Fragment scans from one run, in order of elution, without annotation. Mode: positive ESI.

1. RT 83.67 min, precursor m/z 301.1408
147.183 -> I=5, 157.188 -> I=5, 171.088 -> I=17, 223.272 -> I=10, 229.031 -> I=6, 240.244 -> I=58, 241.254 -> I=70, 242.152 -> I=16, 243.201 -> I=36, 245.188 -> I=8, 255.314 -> I=19, 257.264 -> I=12, 258.182 -> I=13, 259.263 -> I=15, 265.201 -> I=6, 283.255 -> I=100, 284.282 -> I=26, 291.755 -> I=6

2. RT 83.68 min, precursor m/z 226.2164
72.052 -> I=3, 86.085 -> I=29, 100.071 -> I=20, 114.087 -> I=2, 141.069 -> I=13, 150.180 -> I=17, 154.073 -> I=3, 155.078 -> I=3, 166.077 -> I=58, 167.120 -> I=100, 167.984 -> I=5, 183.187 -> I=2, 184.136 -> I=11, 184.999 -> I=2, 198.133 -> I=2, 208.073 -> I=32, 209.194 -> I=12

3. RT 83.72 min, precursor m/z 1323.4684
481.206 -> I=49, 658.702 -> I=32, 682.649 -> I=86, 741.018 -> I=49, 748.832 -> I=40, 850.752 -> I=40, 1096.155 -> I=65, 1106.025 -> I=42, 1154.639 -> I=44, 1163.941 -> I=31, 1182.214 -> I=29, 1239.898 -> I=100, 1264.484 -> I=80, 1281.342 -> I=36, 1288.679 -> I=54, 1290.466 -> I=62, 1306.352 -> I=64, 1307.729 -> I=91

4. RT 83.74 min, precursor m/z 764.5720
184.127 -> I=14, 579.809 -> I=11, 590.425 -> I=10, 623.633 -> I=38, 633.769 -> I=9, 640.919 -> I=30, 648.980 -> I=11, 677.235 -> I=9, 679.655 -> I=12, 704.415 -> I=19, 705.328 -> I=19, 706.700 -> I=19, 721.537 -> I=35, 729.634 -> I=18, 735.534 -> I=13, 746.284 -> I=23, 746.986 -> I=100, 747.815 -> I=22

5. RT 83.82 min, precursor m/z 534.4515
324.369 -> I=6, 351.315 -> I=7, 385.221 -> I=15, 415.988 -> I=20, 418.212 -> I=8, 435.005 -> I=9, 449.330 -> I=8, 473.551 -> I=15, 474.193 -> I=43, 475.014 -> I=70, 476.091 -> I=44, 489.955 -> I=9, 492.449 -> I=11, 498.513 -> I=7, 499.428 -> I=13, 516.521 -> I=100, 517.540 -> I=62, 525.351 -> I=10

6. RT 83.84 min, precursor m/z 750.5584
361.438 -> I=7, 387.042 -> I=8, 390.269 -> I=24, 412.348 -> I=14, 587.628 -> I=8, 609.667 -> I=8, 626.603 -> I=35, 627.610 -> I=4, 652.775 -> I=6, 663.701 -> I=4, 690.299 -> I=4, 691.087 -> I=5, 692.593 -> I=4, 707.628 -> I=100, 714.847 -> I=5, 715.555 -> I=5, 731.810 -> I=9, 732.775 -> I=26

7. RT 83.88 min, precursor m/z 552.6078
300.367 -> I=6, 492.107 -> I=5, 496.406 -> I=11, 534.709 -> I=100, 535.754 -> I=47

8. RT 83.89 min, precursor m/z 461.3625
95.999 -> I=3, 96.003 -> I=3, 99.032 -> I=4, 106.031 -> I=4, 133.101 -> I=4, 149.023 -> I=100, 174.911 -> I=4, 181.083 -> I=4, 185.038 -> I=5, 195.099 -> I=7, 255.120 -> I=10, 292.883 -> I=4, 296.963 -> I=4, 360.843 -> I=5, 446.912 -> I=5, 454.717 -> I=4

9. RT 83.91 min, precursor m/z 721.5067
126.948 -> I=3, 146.982 -> I=5, 184.073 -> I=100, 185.077 -> I=11, 246.166 -> I=2, 308.142 -> I=3, 394.269 -> I=2, 453.116 -> I=3, 466.911 -> I=3, 469.192 -> I=5, 576.205 -> I=3, 595.333 -> I=4, 631.357 -> I=3, 634.671 -> I=2, 651.156 -> I=3

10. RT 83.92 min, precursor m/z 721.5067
184.031 -> I=74, 477.554 -> I=18, 575.725 -> I=22, 580.590 -> I=58, 595.465 -> I=78, 597.703 -> I=61, 602.126 -> I=19, 620.292 -> I=23, 637.165 -> I=23, 661.456 -> I=64, 662.304 -> I=39, 663.267 -> I=34, 664.356 -> I=21, 677.728 -> I=19, 685.625 -> I=29, 703.189 -> I=100, 703.937 -> I=72, 704.774 -> I=33

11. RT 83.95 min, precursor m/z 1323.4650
630.795 -> I=42, 694.636 -> I=43, 711.797 -> I=51, 728.762 -> I=48, 834.895 -> I=36, 953.822 -> I=40, 988.766 -> I=52, 1020.027 -> I=63, 1150.159 -> I=40, 1209.425 -> I=46, 1247.091 -> I=71, 1250.338 -> I=43, 1263.379 -> I=64, 1277.547 -> I=95, 1287.631 -> I=51, 1291.591 -> I=38, 1305.370 -> I=100, 1306.431 -> I=49

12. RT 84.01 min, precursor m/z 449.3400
141.186 -> I=53, 142.095 -> I=49, 263.295 -> I=12, 289.098 -> I=25, 290.209 -> I=81, 291.234 -> I=63, 308.250 -> I=13, 309.268 -> I=12, 361.323 -> I=11, 371.354 -> I=8, 389.295 -> I=44, 390.321 -> I=12, 391.256 -> I=18, 392.227 -> I=11, 403.425 -> I=11, 431.396 -> I=100, 432.398 -> I=40, 433.189 -> I=12

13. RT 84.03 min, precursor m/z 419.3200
117.070 -> I=16, 149.023 -> I=20, 335.831 -> I=3, 359.832 -> I=5, 360.838 -> I=100, 378.850 -> I=4

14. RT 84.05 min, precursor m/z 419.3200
117.058 -> I=6, 127.120 -> I=50, 149.014 -> I=25, 221.154 -> I=10, 261.213 -> I=5, 275.098 -> I=100, 279.232 -> I=8, 288.945 -> I=10, 293.168 -> I=30, 297.237 -> I=19, 359.223 -> I=16, 360.115 -> I=6, 361.219 -> I=15, 363.265 -> I=7, 375.429 -> I=9, 377.310 -> I=5, 401.438 -> I=41, 402.395 -> I=13

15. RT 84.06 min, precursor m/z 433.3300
98.984 -> I=100, 109.101 -> I=2, 149.023 -> I=7, 154.119 -> I=2, 208.953 -> I=11, 210.950 -> I=14, 392.853 -> I=2

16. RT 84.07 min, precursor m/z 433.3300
85.050 -> I=15, 127.100 -> I=33, 141.137 -> I=39, 148.998 -> I=13, 154.037 -> I=10, 210.945 -> I=13, 275.071 -> I=53, 289.117 -> I=57, 293.228 -> I=20, 307.155 -> I=15, 320.940 -> I=100, 322.935 -> I=67, 345.154 -> I=8, 373.141 -> I=20, 374.120 -> I=10, 375.240 -> I=14, 415.378 -> I=59, 416.331 -> I=30

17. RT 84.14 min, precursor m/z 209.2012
97.103 -> I=2, 121.107 -> I=5, 135.088 -> I=3, 138.136 -> I=2, 139.128 -> I=4, 148.981 -> I=87, 151.134 -> I=4, 153.169 -> I=5, 163.153 -> I=4, 165.180 -> I=2, 167.058 -> I=48, 168.056 -> I=2, 182.213 -> I=11, 191.033 -> I=100, 192.030 -> I=3

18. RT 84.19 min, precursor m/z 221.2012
109.079 -> I=6, 123.127 -> I=11, 139.043 -> I=8, 147.084 -> I=4, 150.176 -> I=5, 151.191 -> I=10, 159.189 -> I=3, 161.183 -> I=17, 162.179 -> I=9, 163.190 -> I=5, 165.101 -> I=17, 177.180 -> I=5, 179.107 -> I=16, 179.938 -> I=5, 203.142 -> I=100, 204.208 -> I=14

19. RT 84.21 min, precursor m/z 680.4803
435.358 -> I=6, 568.436 -> I=6, 592.238 -> I=8, 593.587 -> I=8, 595.295 -> I=8, 604.715 -> I=7, 606.662 -> I=7, 619.691 -> I=9, 620.353 -> I=26, 621.203 -> I=15, 622.240 -> I=15, 624.424 -> I=31, 636.391 -> I=10, 637.408 -> I=7, 644.561 -> I=7, 662.521 -> I=100, 663.530 -> I=50, 671.942 -> I=7

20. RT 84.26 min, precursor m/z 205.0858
109.080 -> I=5, 130.115 -> I=12, 143.172 -> I=4, 147.166 -> I=13, 149.007 -> I=100, 149.806 -> I=3, 158.013 -> I=3, 161.116 -> I=4, 162.209 -> I=4, 163.066 -> I=17, 164.001 -> I=18, 169.114 -> I=6, 171.111 -> I=3, 173.123 -> I=8, 177.168 -> I=5, 187.126 -> I=31, 188.196 -> I=23, 200.060 -> I=3

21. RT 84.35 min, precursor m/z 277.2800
132.088 -> I=43, 146.124 -> I=100, 146.868 -> I=4, 203.219 -> I=2, 217.107 -> I=6, 221.148 -> I=4, 235.230 -> I=5, 249.130 -> I=3, 259.243 -> I=12

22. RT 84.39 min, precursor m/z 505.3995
252.249 -> I=7, 281.067 -> I=8, 283.066 -> I=11, 393.401 -> I=9, 403.327 -> I=6, 405.267 -> I=7, 417.178 -> I=17, 419.966 -> I=8, 421.055 -> I=15, 431.353 -> I=7, 445.289 -> I=39, 446.341 -> I=9, 447.266 -> I=22, 461.333 -> I=14, 463.373 -> I=18, 487.438 -> I=100, 488.249 -> I=35, 497.216 -> I=15

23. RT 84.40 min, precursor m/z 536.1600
149.045 -> I=42, 167.055 -> I=12, 221.084 -> I=8, 223.063 -> I=9, 239.094 -> I=7, 281.051 -> I=54, 299.061 -> I=100, 320.919 -> I=11, 341.017 -> I=7, 344.976 -> I=12, 358.843 -> I=6, 359.028 -> I=17, 415.036 -> I=53, 417.856 -> I=31, 434.859 -> I=6, 451.861 -> I=8, 476.869 -> I=56, 503.106 -> I=8

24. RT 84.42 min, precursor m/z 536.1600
281.075 -> I=25, 417.848 -> I=3, 475.963 -> I=4, 477.008 -> I=4, 503.151 -> I=40, 517.481 -> I=2, 519.128 -> I=100, 520.103 -> I=2

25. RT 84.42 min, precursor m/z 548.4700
110.000 -> I=34, 120.995 -> I=67, 121.102 -> I=38, 122.837 -> I=34, 136.869 -> I=38, 142.916 -> I=34, 187.005 -> I=38, 250.731 -> I=34, 264.267 -> I=100, 266.944 -> I=32, 268.812 -> I=46, 292.682 -> I=39, 400.973 -> I=36, 405.129 -> I=36, 419.846 -> I=55, 433.873 -> I=50, 474.874 -> I=42, 482.969 -> I=36

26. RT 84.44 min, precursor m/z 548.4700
305.221 -> I=7, 419.765 -> I=11, 443.778 -> I=8, 445.157 -> I=10, 463.229 -> I=13, 464.285 -> I=7, 475.295 -> I=62, 476.138 -> I=11, 488.305 -> I=25, 489.285 -> I=15, 490.477 -> I=17, 491.469 -> I=7, 503.525 -> I=12, 504.298 -> I=10, 513.332 -> I=10, 530.502 -> I=100, 531.438 -> I=54, 539.323 -> I=8

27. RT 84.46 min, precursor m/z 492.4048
343.209 -> I=6, 371.212 -> I=4, 392.933 -> I=5, 407.219 -> I=6, 407.973 -> I=7, 430.347 -> I=5, 432.080 -> I=36, 433.186 -> I=13, 434.295 -> I=19, 447.357 -> I=100, 448.308 -> I=11, 450.412 -> I=7, 456.281 -> I=5, 457.454 -> I=9, 464.539 -> I=6, 474.340 -> I=70, 475.385 -> I=40, 483.818 -> I=17

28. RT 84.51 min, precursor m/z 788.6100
183.991 -> I=100, 184.960 -> I=5, 506.357 -> I=3, 524.535 -> I=2, 603.611 -> I=37, 728.901 -> I=2, 730.882 -> I=3, 769.853 -> I=3, 770.707 -> I=8, 771.718 -> I=4

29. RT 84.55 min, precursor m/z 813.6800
184.036 -> I=100, 185.053 -> I=3, 207.977 -> I=7, 606.766 -> I=10, 628.578 -> I=4, 715.777 -> I=5, 726.689 -> I=6, 728.610 -> I=12, 753.656 -> I=7, 754.610 -> I=7, 755.702 -> I=6, 795.756 -> I=28, 796.651 -> I=5

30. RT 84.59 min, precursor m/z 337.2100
180.227 -> I=4, 233.189 -> I=5, 249.196 -> I=5, 252.275 -> I=4, 261.197 -> I=5, 263.246 -> I=10, 275.172 -> I=6, 277.226 -> I=42, 278.017 -> I=7, 279.271 -> I=11, 291.315 -> I=5, 292.162 -> I=5, 293.283 -> I=12, 295.150 -> I=17, 301.225 -> I=11, 307.183 -> I=6, 319.316 -> I=100, 320.258 -> I=14

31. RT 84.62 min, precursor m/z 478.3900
167.993 -> I=3, 263.900 -> I=3, 281.913 -> I=2, 304.904 -> I=14, 322.914 -> I=29, 359.842 -> I=3, 360.838 -> I=28, 394.845 -> I=2, 418.854 -> I=16, 419.852 -> I=100, 437.858 -> I=3

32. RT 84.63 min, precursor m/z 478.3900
361.090 -> I=17, 362.049 -> I=12, 393.035 -> I=11, 394.099 -> I=12, 407.416 -> I=13, 417.376 -> I=12, 418.234 -> I=55, 419.098 -> I=40, 420.170 -> I=55, 432.300 -> I=16, 433.414 -> I=32, 435.380 -> I=17, 436.200 -> I=20, 443.322 -> I=17, 447.487 -> I=11, 459.508 -> I=19, 460.439 -> I=100, 461.420 -> I=75

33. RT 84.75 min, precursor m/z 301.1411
139.072 -> I=9, 193.185 -> I=12, 199.132 -> I=14, 201.174 -> I=11, 214.261 -> I=9, 221.037 -> I=9, 229.205 -> I=18, 241.103 -> I=72, 243.193 -> I=30, 245.220 -> I=10, 255.150 -> I=13, 256.114 -> I=10, 257.224 -> I=34, 258.121 -> I=13, 259.134 -> I=9, 282.304 -> I=26, 283.204 -> I=100, 284.137 -> I=27

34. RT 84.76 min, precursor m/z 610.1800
149.045 -> I=15, 167.055 -> I=5, 221.084 -> I=23, 239.095 -> I=16, 266.999 -> I=3, 281.051 -> I=11, 285.009 -> I=27, 296.331 -> I=7, 297.334 -> I=8, 299.061 -> I=24, 344.976 -> I=6, 352.392 -> I=6, 353.397 -> I=8, 355.069 -> I=100, 400.984 -> I=11, 415.036 -> I=9, 418.994 -> I=7, 591.662 -> I=11

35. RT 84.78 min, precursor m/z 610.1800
221.067 -> I=4, 267.084 -> I=3, 281.032 -> I=6, 355.096 -> I=100, 371.178 -> I=6, 577.130 -> I=5, 591.749 -> I=14, 592.691 -> I=6, 593.310 -> I=3

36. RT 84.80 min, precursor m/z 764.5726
283.211 -> I=9, 535.624 -> I=10, 579.562 -> I=12, 605.602 -> I=10, 623.694 -> I=26, 640.746 -> I=33, 647.374 -> I=8, 679.506 -> I=12, 704.573 -> I=46, 705.659 -> I=23, 706.738 -> I=11, 720.554 -> I=8, 721.657 -> I=39, 722.777 -> I=9, 746.108 -> I=23, 746.824 -> I=100, 747.698 -> I=30, 748.549 -> I=8

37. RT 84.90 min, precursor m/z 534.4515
385.279 -> I=9, 415.832 -> I=41, 446.410 -> I=9, 449.271 -> I=12, 460.289 -> I=14, 473.359 -> I=12, 474.229 -> I=35, 475.059 -> I=51, 476.329 -> I=20, 488.476 -> I=8, 489.397 -> I=12, 492.967 -> I=16, 498.558 -> I=10, 499.382 -> I=9, 516.464 -> I=100, 517.419 -> I=63, 518.536 -> I=21, 525.311 -> I=16

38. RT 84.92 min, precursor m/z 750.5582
364.372 -> I=6, 390.274 -> I=22, 412.428 -> I=19, 459.417 -> I=5, 609.693 -> I=6, 626.644 -> I=34, 627.778 -> I=6, 649.018 -> I=6, 665.334 -> I=8, 690.645 -> I=9, 691.589 -> I=5, 692.657 -> I=9, 707.603 -> I=100, 708.389 -> I=5, 720.471 -> I=7, 731.989 -> I=6, 732.745 -> I=24, 733.710 -> I=12

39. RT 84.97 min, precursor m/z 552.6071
492.372 -> I=5, 496.368 -> I=12, 534.690 -> I=100, 535.682 -> I=53

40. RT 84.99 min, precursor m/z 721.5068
184.096 -> I=35, 531.520 -> I=13, 547.312 -> I=16, 580.631 -> I=29, 591.758 -> I=13, 595.494 -> I=41, 597.531 -> I=40, 636.341 -> I=19, 637.265 -> I=16, 659.498 -> I=12, 661.165 -> I=38, 661.822 -> I=38, 677.717 -> I=13, 679.690 -> I=15, 685.740 -> I=19, 702.857 -> I=42, 703.877 -> I=100, 704.886 -> I=19

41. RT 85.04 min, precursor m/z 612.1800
149.045 -> I=14, 221.084 -> I=20, 223.080 -> I=9, 239.094 -> I=13, 241.091 -> I=6, 281.050 -> I=7, 283.048 -> I=6, 285.009 -> I=10, 287.007 -> I=8, 299.061 -> I=14, 301.058 -> I=10, 355.069 -> I=53, 356.070 -> I=35, 357.067 -> I=100, 402.982 -> I=8, 417.033 -> I=13, 420.991 -> I=6, 491.052 -> I=7

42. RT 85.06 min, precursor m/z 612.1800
221.132 -> I=5, 281.071 -> I=5, 283.211 -> I=3, 355.094 -> I=58, 356.088 -> I=34, 357.053 -> I=100, 357.839 -> I=3, 371.140 -> I=4, 373.155 -> I=5, 527.290 -> I=6, 551.376 -> I=3, 552.252 -> I=7, 554.462 -> I=3, 576.495 -> I=3, 579.204 -> I=9, 593.694 -> I=7, 594.580 -> I=11, 595.403 -> I=12

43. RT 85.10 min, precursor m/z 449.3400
141.108 -> I=40, 143.155 -> I=9, 277.338 -> I=9, 289.258 -> I=21, 290.206 -> I=56, 291.226 -> I=51, 308.177 -> I=19, 309.144 -> I=12, 348.261 -> I=12, 389.176 -> I=52, 391.303 -> I=24, 405.210 -> I=10, 407.373 -> I=8, 408.405 -> I=9, 413.401 -> I=14, 431.358 -> I=100, 432.232 -> I=17, 433.216 -> I=10

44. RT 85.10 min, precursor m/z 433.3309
98.984 -> I=100, 109.102 -> I=2, 123.117 -> I=2, 149.023 -> I=6, 154.119 -> I=3, 208.953 -> I=14, 210.950 -> I=18, 392.848 -> I=2

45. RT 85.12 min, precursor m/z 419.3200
117.070 -> I=15, 149.023 -> I=20, 335.832 -> I=3, 359.840 -> I=5, 360.838 -> I=100, 378.851 -> I=3

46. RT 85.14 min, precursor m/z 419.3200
71.059 -> I=5, 85.103 -> I=20, 117.059 -> I=6, 127.058 -> I=47, 148.996 -> I=24, 221.143 -> I=8, 275.059 -> I=100, 279.209 -> I=5, 293.099 -> I=36, 297.242 -> I=18, 359.107 -> I=19, 360.263 -> I=8, 361.137 -> I=9, 375.126 -> I=8, 377.250 -> I=6, 383.321 -> I=7, 401.246 -> I=36, 402.265 -> I=16

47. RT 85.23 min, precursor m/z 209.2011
149.039 -> I=63, 151.197 -> I=5, 152.091 -> I=3, 153.103 -> I=9, 163.192 -> I=5, 167.079 -> I=42, 181.141 -> I=3, 191.091 -> I=100

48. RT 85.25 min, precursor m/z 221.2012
86.118 -> I=3, 112.141 -> I=9, 123.141 -> I=4, 131.114 -> I=5, 133.137 -> I=7, 137.182 -> I=8, 139.087 -> I=4, 151.133 -> I=12, 161.112 -> I=29, 164.184 -> I=8, 165.212 -> I=9, 175.211 -> I=14, 179.195 -> I=35, 184.965 -> I=9, 193.208 -> I=3, 194.233 -> I=4, 203.193 -> I=100

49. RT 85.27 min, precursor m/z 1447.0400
576.633 -> I=14, 825.633 -> I=18, 844.717 -> I=15, 853.495 -> I=38, 854.505 -> I=29, 855.703 -> I=21, 871.588 -> I=89, 872.682 -> I=100, 873.610 -> I=20, 899.773 -> I=41, 1262.824 -> I=15, 1277.129 -> I=19, 1359.326 -> I=17, 1387.527 -> I=22, 1411.609 -> I=23, 1415.320 -> I=21, 1428.649 -> I=50, 1429.565 -> I=28

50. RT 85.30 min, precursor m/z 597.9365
343.185 -> I=11, 357.222 -> I=9, 512.407 -> I=9, 513.286 -> I=12, 515.153 -> I=9, 521.490 -> I=9, 537.607 -> I=48, 538.458 -> I=38, 539.419 -> I=19, 540.441 -> I=17, 553.536 -> I=11, 554.359 -> I=9, 559.358 -> I=8, 562.010 -> I=9, 579.441 -> I=47, 580.530 -> I=100, 581.549 -> I=84, 588.691 -> I=8

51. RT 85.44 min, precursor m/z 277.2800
132.076 -> I=37, 146.100 -> I=100, 146.835 -> I=3, 203.088 -> I=3, 217.110 -> I=3, 221.148 -> I=3, 235.166 -> I=4, 259.173 -> I=13, 260.098 -> I=3

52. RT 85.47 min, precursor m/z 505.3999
281.210 -> I=8, 283.121 -> I=10, 400.682 -> I=8, 417.262 -> I=20, 419.287 -> I=10, 420.209 -> I=11, 421.035 -> I=14, 431.305 -> I=9, 445.194 -> I=46, 446.229 -> I=16, 447.244 -> I=14, 460.826 -> I=9, 461.457 -> I=8, 473.534 -> I=10, 487.457 -> I=100, 488.547 -> I=27, 489.799 -> I=7, 496.986 -> I=20

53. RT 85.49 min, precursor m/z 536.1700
149.045 -> I=43, 167.055 -> I=12, 221.084 -> I=9, 223.063 -> I=10, 239.095 -> I=6, 281.051 -> I=52, 299.061 -> I=100, 320.919 -> I=10, 341.017 -> I=8, 344.976 -> I=13, 358.843 -> I=7, 359.028 -> I=16, 415.036 -> I=52, 417.856 -> I=28, 434.859 -> I=5, 451.862 -> I=7, 476.869 -> I=56, 503.107 -> I=8

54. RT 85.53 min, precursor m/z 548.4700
362.159 -> I=11, 419.408 -> I=11, 463.318 -> I=12, 471.349 -> I=21, 474.693 -> I=16, 475.563 -> I=59, 486.465 -> I=10, 488.488 -> I=31, 489.378 -> I=18, 490.374 -> I=16, 504.415 -> I=13, 505.604 -> I=13, 506.338 -> I=11, 512.276 -> I=15, 513.399 -> I=10, 520.671 -> I=11, 530.521 -> I=100, 531.558 -> I=86

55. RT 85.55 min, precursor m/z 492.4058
380.222 -> I=5, 390.187 -> I=8, 393.310 -> I=6, 394.323 -> I=6, 403.285 -> I=5, 405.149 -> I=6, 407.348 -> I=6, 420.121 -> I=4, 429.368 -> I=4, 432.105 -> I=22, 433.242 -> I=15, 434.294 -> I=8, 447.322 -> I=100, 448.281 -> I=6, 449.211 -> I=5, 456.405 -> I=7, 474.333 -> I=46, 475.312 -> I=33

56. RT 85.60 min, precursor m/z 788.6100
184.096 -> I=100, 185.143 -> I=5, 186.076 -> I=2, 524.522 -> I=2, 603.720 -> I=38, 703.654 -> I=2, 728.637 -> I=5, 730.749 -> I=2, 770.016 -> I=2, 770.794 -> I=10, 771.667 -> I=4

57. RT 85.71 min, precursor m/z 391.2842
113.101 -> I=30, 149.025 -> I=100, 167.014 -> I=19, 261.087 -> I=17, 279.148 -> I=98, 280.226 -> I=3, 373.398 -> I=5

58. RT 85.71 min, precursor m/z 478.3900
167.994 -> I=3, 263.902 -> I=3, 304.904 -> I=14, 322.914 -> I=32, 359.843 -> I=2, 360.838 -> I=31, 418.854 -> I=14, 419.852 -> I=100, 437.861 -> I=3

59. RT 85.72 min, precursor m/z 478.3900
360.000 -> I=8, 360.936 -> I=11, 378.449 -> I=5, 379.653 -> I=7, 389.275 -> I=6, 393.058 -> I=9, 404.265 -> I=9, 415.226 -> I=6, 416.315 -> I=7, 418.249 -> I=25, 419.150 -> I=18, 420.111 -> I=26, 433.362 -> I=14, 442.330 -> I=8, 443.258 -> I=9, 447.513 -> I=7, 460.407 -> I=100, 461.345 -> I=39

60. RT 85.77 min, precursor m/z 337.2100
178.814 -> I=5, 183.230 -> I=6, 219.093 -> I=5, 238.256 -> I=9, 239.166 -> I=5, 249.300 -> I=5, 252.121 -> I=8, 253.227 -> I=4, 263.286 -> I=5, 277.157 -> I=30, 279.198 -> I=7, 281.172 -> I=4, 291.107 -> I=8, 293.161 -> I=20, 295.308 -> I=13, 301.207 -> I=9, 319.208 -> I=100, 320.132 -> I=19

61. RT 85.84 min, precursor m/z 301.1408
163.063 -> I=24, 167.177 -> I=24, 189.131 -> I=21, 199.108 -> I=15, 213.067 -> I=24, 215.098 -> I=20, 222.093 -> I=28, 226.863 -> I=29, 241.281 -> I=93, 245.261 -> I=16, 255.180 -> I=19, 257.178 -> I=24, 258.104 -> I=21, 259.159 -> I=24, 273.244 -> I=23, 283.252 -> I=100, 284.320 -> I=66, 292.341 -> I=26

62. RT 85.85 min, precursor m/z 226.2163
123.111 -> I=4, 150.149 -> I=22, 155.119 -> I=3, 166.068 -> I=61, 167.116 -> I=100, 168.096 -> I=6, 169.117 -> I=2, 183.137 -> I=4, 184.119 -> I=7, 208.110 -> I=22, 209.203 -> I=13

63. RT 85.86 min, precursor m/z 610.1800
149.045 -> I=16, 167.055 -> I=5, 221.084 -> I=25, 239.095 -> I=17, 266.998 -> I=4, 281.051 -> I=11, 285.009 -> I=26, 296.331 -> I=6, 297.334 -> I=7, 299.061 -> I=22, 344.977 -> I=5, 352.393 -> I=5, 353.397 -> I=8, 355.070 -> I=100, 400.984 -> I=10, 415.036 -> I=10, 418.995 -> I=9, 591.662 -> I=10

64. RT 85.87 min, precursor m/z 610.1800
221.019 -> I=4, 281.067 -> I=5, 297.362 -> I=2, 353.419 -> I=3, 355.037 -> I=100, 355.660 -> I=5, 371.145 -> I=5, 577.266 -> I=5, 591.712 -> I=14, 592.626 -> I=8, 593.304 -> I=3

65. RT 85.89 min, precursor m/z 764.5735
184.054 -> I=15, 466.243 -> I=14, 507.373 -> I=23, 605.647 -> I=31, 623.666 -> I=54, 625.658 -> I=20, 640.666 -> I=46, 675.561 -> I=19, 704.677 -> I=76, 705.699 -> I=27, 706.550 -> I=22, 711.853 -> I=17, 721.560 -> I=29, 729.109 -> I=18, 729.871 -> I=30, 735.043 -> I=28, 746.597 -> I=100, 747.605 -> I=53

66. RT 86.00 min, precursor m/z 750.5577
361.283 -> I=4, 364.247 -> I=4, 386.753 -> I=3, 390.328 -> I=15, 412.365 -> I=7, 609.672 -> I=5, 626.722 -> I=20, 627.703 -> I=5, 663.705 -> I=4, 665.315 -> I=6, 690.635 -> I=9, 692.609 -> I=4, 706.638 -> I=4, 707.648 -> I=100, 719.385 -> I=3, 732.693 -> I=23, 733.831 -> I=5, 741.880 -> I=3

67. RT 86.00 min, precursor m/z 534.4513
288.909 -> I=20, 296.330 -> I=11, 300.908 -> I=14, 304.904 -> I=7, 306.917 -> I=12, 317.912 -> I=8, 318.923 -> I=8, 320.917 -> I=8, 322.915 -> I=12, 347.921 -> I=20, 356.847 -> I=8, 415.859 -> I=44, 416.858 -> I=6, 433.867 -> I=21, 474.872 -> I=100, 475.875 -> I=25, 492.881 -> I=46, 493.881 -> I=14

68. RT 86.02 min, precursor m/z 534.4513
415.988 -> I=42, 417.111 -> I=14, 433.671 -> I=16, 434.971 -> I=11, 447.304 -> I=19, 449.326 -> I=20, 474.086 -> I=65, 474.930 -> I=60, 476.286 -> I=33, 490.584 -> I=12, 491.393 -> I=16, 492.253 -> I=28, 498.421 -> I=9, 515.732 -> I=20, 516.478 -> I=100, 517.397 -> I=72, 518.572 -> I=11, 526.242 -> I=20

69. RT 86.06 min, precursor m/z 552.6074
296.310 -> I=63, 297.309 -> I=12, 492.545 -> I=7, 496.316 -> I=12, 534.683 -> I=100, 535.650 -> I=58

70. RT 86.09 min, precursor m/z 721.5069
184.024 -> I=60, 505.538 -> I=16, 578.663 -> I=16, 580.733 -> I=35, 595.448 -> I=67, 597.725 -> I=45, 606.703 -> I=16, 633.657 -> I=14, 636.649 -> I=14, 661.501 -> I=80, 662.642 -> I=17, 677.484 -> I=16, 679.673 -> I=25, 684.734 -> I=15, 685.697 -> I=19, 703.026 -> I=46, 703.723 -> I=100, 704.550 -> I=59

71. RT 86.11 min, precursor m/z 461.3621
85.066 -> I=23, 99.086 -> I=34, 141.087 -> I=55, 148.954 -> I=10, 155.059 -> I=44, 289.079 -> I=100, 303.118 -> I=66, 307.143 -> I=36, 321.198 -> I=32, 376.108 -> I=6, 401.054 -> I=23, 402.122 -> I=6, 403.267 -> I=11, 419.404 -> I=6, 442.703 -> I=5, 443.372 -> I=45, 444.235 -> I=20, 461.356 -> I=10

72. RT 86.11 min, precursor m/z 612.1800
149.045 -> I=32, 167.055 -> I=12, 221.084 -> I=37, 223.080 -> I=11, 239.094 -> I=25, 281.050 -> I=12, 283.048 -> I=11, 285.009 -> I=43, 286.009 -> I=20, 287.006 -> I=35, 299.061 -> I=23, 301.059 -> I=20, 355.069 -> I=61, 356.070 -> I=41, 357.067 -> I=100, 402.982 -> I=19, 417.034 -> I=14, 420.992 -> I=16

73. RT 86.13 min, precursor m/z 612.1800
221.082 -> I=5, 281.070 -> I=5, 283.168 -> I=7, 355.065 -> I=55, 356.104 -> I=35, 357.102 -> I=100, 371.178 -> I=6, 372.225 -> I=3, 373.153 -> I=5, 527.109 -> I=6, 551.338 -> I=3, 552.328 -> I=7, 554.267 -> I=2, 579.226 -> I=8, 593.759 -> I=6, 594.666 -> I=11, 595.508 -> I=9

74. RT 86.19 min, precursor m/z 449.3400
85.122 -> I=20, 86.066 -> I=15, 99.130 -> I=17, 141.145 -> I=41, 142.101 -> I=67, 151.055 -> I=12, 276.186 -> I=15, 289.191 -> I=24, 290.146 -> I=58, 291.198 -> I=75, 308.180 -> I=21, 309.227 -> I=23, 389.296 -> I=40, 391.240 -> I=29, 408.320 -> I=15, 413.301 -> I=14, 431.359 -> I=100, 432.239 -> I=25

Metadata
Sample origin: Homo sapiens
Mass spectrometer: LTQ Orbitrap Velos
Preparation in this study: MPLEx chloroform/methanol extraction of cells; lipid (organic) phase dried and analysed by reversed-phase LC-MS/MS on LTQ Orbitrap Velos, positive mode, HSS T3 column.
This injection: time: 0 h; treatment: icMERS-CoV infection; material: primary human airway epithelial cells; extract: MPLEx chloroform/methanol, lipid phase; method: lipidomics, positive mode, LC-MS/MS, LTQ Orbitrap Velos
Data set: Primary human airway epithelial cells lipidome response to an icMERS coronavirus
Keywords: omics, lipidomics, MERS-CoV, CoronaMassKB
